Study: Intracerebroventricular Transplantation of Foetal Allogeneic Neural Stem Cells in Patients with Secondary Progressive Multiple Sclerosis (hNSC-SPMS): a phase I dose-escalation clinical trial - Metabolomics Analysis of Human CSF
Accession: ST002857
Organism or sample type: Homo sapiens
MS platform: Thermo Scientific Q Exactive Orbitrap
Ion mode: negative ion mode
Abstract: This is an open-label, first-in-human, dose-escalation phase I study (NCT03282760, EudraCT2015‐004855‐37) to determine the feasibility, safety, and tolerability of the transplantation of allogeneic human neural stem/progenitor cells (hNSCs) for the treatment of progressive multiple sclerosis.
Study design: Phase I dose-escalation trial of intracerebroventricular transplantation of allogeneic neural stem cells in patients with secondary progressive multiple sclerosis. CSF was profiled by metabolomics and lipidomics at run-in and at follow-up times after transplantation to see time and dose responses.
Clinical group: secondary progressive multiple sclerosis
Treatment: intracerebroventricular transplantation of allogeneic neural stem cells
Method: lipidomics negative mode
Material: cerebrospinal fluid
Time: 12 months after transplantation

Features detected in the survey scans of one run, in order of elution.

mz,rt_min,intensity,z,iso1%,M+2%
695.300,4.68,9.1e3,-,-,-
214.189,4.68,8.4e3,-,-,-
222.952,4.68,2.5e4,-,-,-
227.973,4.68,8.0e3,-,-,-
178.942,4.69,2.1e4,-,-,-
192.994,4.69,2.0e4,-,-,-
347.974,4.69,1.8e4,-,-,-
188.971,4.69,1.1e4,-,-,-
223.376,4.69,1.1e4,-,-,-
337.945,4.69,1.0e4,-,-,-
219.977,4.70,8.4e4,-,-,-
334.971,4.70,4.0e4,-,-,-
320.955,4.70,1.7e4,-,-,-
162.965,4.70,1.7e4,-,-,-
205.961,4.70,1.7e4,-,-,-
190.859,4.70,1.5e4,-,-,-
346.012,4.70,1.5e4,-,-,-
320.990,4.70,1.4e4,-,-,-
330.984,4.70,1.3e4,-,-,-
205.997,4.70,1.1e4,-,-,-
275.046,4.70,1.0e4,-,-,-
176.980,4.70,1.0e5,1,12,45
374.993,4.70,8.9e4,-,-,-
345.000,4.70,7.1e4,-,-,-
204.000,4.70,6.2e4,-,-,-
220.996,4.70,5.7e4,-,-,-
329.022,4.70,4.5e4,1,30,31
194.955,4.70,4.5e4,-,-,-
360.977,4.70,3.0e4,-,-,-
361.990,4.70,2.9e4,-,-,-
501.027,4.70,2.0e4,-,-,-
336.968,4.70,2.0e4,-,-,-
377.986,4.70,1.9e4,-,-,-
350.948,4.70,1.8e4,-,-,-
247.014,4.70,1.6e4,-,-,-
393.963,4.70,1.6e4,-,-,-
172.993,4.70,1.3e4,-,-,-
259.122,4.70,1.3e4,-,-,-
171.014,4.70,1.2e4,-,-,-
232.998,4.70,1.0e4,-,-,-
346.997,4.70,9.3e3,-,-,-
377.967,4.70,8.7e3,-,-,-
157.035,4.71,4.1e4,-,-,-
379.004,4.71,3.8e4,-,-,-
194.981,4.71,3.1e4,-,-,-
222.977,4.71,3.0e4,-,-,-
441.018,4.71,3.0e4,-,-,-
284.991,4.71,2.7e4,-,-,-
378.984,4.71,2.6e4,-,-,-
394.982,4.71,2.2e4,-,-,-
456.996,4.71,1.7e4,-,-,-
434.219,4.71,1.4e4,-,-,-
212.948,4.71,1.3e4,-,-,-
364.989,4.71,1.3e4,-,-,-
427.003,4.71,1.3e4,-,-,-
274.962,4.71,9.1e3,-,-,-
394.961,4.71,8.7e3,-,-,-
238.990,4.72,4.6e4,-,-,-
237.992,4.72,4.2e4,-,-,-
376.988,4.72,3.8e4,-,-,-
303.023,4.72,3.3e4,-,-,-
254.949,4.72,2.5e4,-,-,-
392.966,4.72,2.5e4,-,-,-
243.953,4.72,2.4e4,-,-,-
425.041,4.72,2.1e4,-,-,-
258.984,4.72,1.5e4,-,-,-
279.076,4.72,1.3e4,-,-,-
523.022,4.72,1.3e4,-,-,-
341.109,4.72,1.2e4,-,-,-
286.001,4.72,1.2e4,-,-,-
366.994,4.72,1.1e4,-,-,-
229.930,4.72,1.1e4,-,-,-
317.004,4.72,7.4e3,-,-,-
299.007,4.73,1.0e5,1,9,-
305.023,4.73,6.9e4,-,-,-
365.032,4.73,6.1e4,-,-,-
269.013,4.73,4.4e4,-,-,-
381.010,4.73,4.0e4,-,-,-
400.999,4.73,3.7e4,-,-,-
316.979,4.73,3.4e4,-,-,-
325.017,4.73,3.4e4,-,-,-
318.994,4.73,3.2e4,-,-,-
238.892,4.73,3.2e4,-,-,-
447.035,4.73,2.8e4,-,-,-
260.954,4.73,2.8e4,-,-,-
238.969,4.73,2.7e4,-,-,-
161.010,4.73,2.3e4,-,-,-
178.950,4.73,2.3e4,-,-,-
174.954,4.73,2.1e4,-,-,-
243.014,4.73,2.1e4,-,-,-
463.013,4.73,2.1e4,-,-,-
291.008,4.73,2.0e4,-,-,-
351.017,4.73,1.8e4,-,-,-
260.874,4.73,1.8e4,-,-,-
271.941,4.73,1.7e4,-,-,-
276.932,4.73,1.7e4,-,-,-
194.928,4.73,1.5e4,-,-,-
127.000,4.73,1.5e4,-,-,-
215.005,4.73,1.2e4,-,-,-
168.002,4.73,1.1e4,-,-,-
